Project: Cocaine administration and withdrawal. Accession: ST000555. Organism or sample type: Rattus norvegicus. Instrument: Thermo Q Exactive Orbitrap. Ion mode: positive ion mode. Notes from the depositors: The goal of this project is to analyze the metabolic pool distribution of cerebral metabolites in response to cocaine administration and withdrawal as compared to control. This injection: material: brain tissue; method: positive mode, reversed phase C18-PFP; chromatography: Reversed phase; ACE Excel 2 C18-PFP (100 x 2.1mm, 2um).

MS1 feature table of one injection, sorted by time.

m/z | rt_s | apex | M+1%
989.1 | 267 | 1.0e5 | -
982.8 | 267 | 9.5e4 | 78
472.3 | 267 | 5.8e4 | -
467.7 | 267 | 3.5e4 | -
985.8 | 267 | 3.0e4 | 83
655.3 | 268 | 1.4e5 | -
977.4 | 268 | 8.7e4 | 55
988.8 | 268 | 6.7e4 | -
649.6 | 268 | 6.4e4 | 28
985.5 | 268 | 3.1e4 | 80
976.2 | 268 | 5.3e4 | -
492.4 | 268 | 4.1e4 | -
495.5 | 268 | 3.1e4 | -
502.8 | 269 | 6.5e4 | -
498.3 | 269 | 5.1e4 | -
494.2 | 269 | 4.4e4 | -
490.0 | 269 | 3.3e4 | -
329.4 | 269 | 3.0e4 | -
290.2 | 269 | 5.9e4 | -
503.8 | 269 | 3.9e4 | -
840.1 | 269 | 3.4e4 | -
848.6 | 269 | 3.3e4 | -
289.1 | 269 | 3.2e4 | -
513.6 | 269 | 6.5e4 | -
933.0 | 269 | 5.8e4 | -
889.8 | 269 | 4.7e4 | -
885.8 | 269 | 4.5e4 | -
509.5 | 269 | 4.0e4 | -
954.0 | 269 | 4.0e4 | -
946.7 | 269 | 3.9e4 | -
837.0 | 269 | 3.8e4 | 78
505.0 | 269 | 3.8e4 | 49
906.0 | 269 | 3.6e4 | -
851.6 | 269 | 3.3e4 | -
510.4 | 269 | 3.1e4 | -
871.2 | 270 | 1.1e5 | 48
865.7 | 270 | 9.7e4 | 46
819.3 | 270 | 7.8e4 | 37
873.3 | 270 | 6.7e4 | -
815.8 | 270 | 6.5e4 | 68
